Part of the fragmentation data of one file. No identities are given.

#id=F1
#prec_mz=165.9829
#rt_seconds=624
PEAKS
mz 83.9298 abund 4
mz 115.9641 abund 20
mz 116.9719 abund 4
mz 133.9747 abund 6
mz 142.9670 abund 100
mz 165.9829 abund 11
END

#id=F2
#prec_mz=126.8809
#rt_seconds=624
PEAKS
mz 126.8812 abund 100
mz 126.8909 abund 14
mz 126.9043 abund 17
END

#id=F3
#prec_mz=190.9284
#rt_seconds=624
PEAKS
mz 189.9312 abund 13
mz 190.9282 abund 100
END

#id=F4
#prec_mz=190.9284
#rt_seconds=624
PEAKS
mz 87.9252 abund 13
mz 102.9489 abund 100
mz 103.9203 abund 25
mz 146.9386 abund 63
END

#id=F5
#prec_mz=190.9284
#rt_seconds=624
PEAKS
mz 102.9488 abund 100
mz 103.9202 abund 23
mz 146.9386 abund 62
END

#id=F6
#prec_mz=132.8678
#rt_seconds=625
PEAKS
mz 115.9206 abund 2
mz 132.8678 abund 100
END

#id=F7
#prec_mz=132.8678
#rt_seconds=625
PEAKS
mz 115.9207 abund 39
mz 132.8678 abund 100
END

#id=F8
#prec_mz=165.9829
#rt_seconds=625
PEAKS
mz 83.9298 abund 4
mz 115.9640 abund 21
mz 116.9718 abund 4
mz 133.9746 abund 6
mz 142.9669 abund 100
mz 165.9828 abund 10
END

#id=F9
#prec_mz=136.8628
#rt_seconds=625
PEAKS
mz 92.9198 abund 6
mz 108.8993 abund 2
mz 136.8626 abund 100
END

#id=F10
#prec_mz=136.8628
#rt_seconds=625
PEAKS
mz 108.8996 abund 9
mz 136.8629 abund 100
END

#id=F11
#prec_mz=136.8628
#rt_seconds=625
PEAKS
mz 136.8628 abund 100
mz 136.8911 abund 11
END

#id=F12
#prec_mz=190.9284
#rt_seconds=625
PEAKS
mz 102.9489 abund 100
mz 103.9203 abund 25
mz 146.9385 abund 64
END

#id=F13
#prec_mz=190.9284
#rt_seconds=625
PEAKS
mz 87.9252 abund 12
mz 102.9489 abund 100
mz 103.9203 abund 25
mz 146.9388 abund 64
END

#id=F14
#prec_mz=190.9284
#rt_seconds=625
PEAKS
mz 102.9489 abund 100
mz 103.9203 abund 25
mz 146.9388 abund 62
END

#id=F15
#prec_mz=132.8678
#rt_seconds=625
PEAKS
mz 115.9208 abund 2
mz 132.8680 abund 100
END

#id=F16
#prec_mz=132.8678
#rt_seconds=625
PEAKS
mz 115.9206 abund 41
mz 132.8677 abund 100
END

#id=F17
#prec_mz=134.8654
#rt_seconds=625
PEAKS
mz 99.9256 abund 1
mz 134.8655 abund 100
END

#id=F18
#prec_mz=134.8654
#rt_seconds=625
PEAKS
mz 134.8656 abund 100
mz 134.8946 abund 24
END

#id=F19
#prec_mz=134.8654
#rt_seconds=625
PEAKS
mz 134.8656 abund 100
mz 134.8944 abund 7
END

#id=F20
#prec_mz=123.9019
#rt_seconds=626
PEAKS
mz 123.9019 abund 100
END

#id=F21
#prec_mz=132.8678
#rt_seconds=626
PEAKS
mz 115.9205 abund 36
mz 132.8676 abund 100
END

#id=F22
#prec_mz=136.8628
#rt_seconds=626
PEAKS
mz 92.9198 abund 6
mz 108.8995 abund 2
mz 136.8627 abund 100
END

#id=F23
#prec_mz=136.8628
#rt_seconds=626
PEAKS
mz 108.8997 abund 8
mz 136.8630 abund 100
END

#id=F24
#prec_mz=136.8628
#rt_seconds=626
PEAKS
mz 136.8628 abund 100
mz 136.8912 abund 12
END

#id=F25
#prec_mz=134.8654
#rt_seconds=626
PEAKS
mz 134.8653 abund 100
mz 134.8943 abund 17
END

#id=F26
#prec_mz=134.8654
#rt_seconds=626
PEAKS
mz 134.8657 abund 67
mz 134.8948 abund 100
END

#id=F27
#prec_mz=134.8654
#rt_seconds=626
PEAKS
mz 134.8656 abund 100
mz 134.8946 abund 22
END

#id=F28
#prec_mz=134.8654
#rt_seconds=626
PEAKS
mz 134.8654 abund 100
mz 134.8945 abund 5
END

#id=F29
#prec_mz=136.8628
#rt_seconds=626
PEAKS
mz 92.9197 abund 7
mz 108.8993 abund 2
mz 136.8626 abund 100
END

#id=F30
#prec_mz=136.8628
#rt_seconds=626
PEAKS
mz 108.8996 abund 8
mz 136.8630 abund 100
END
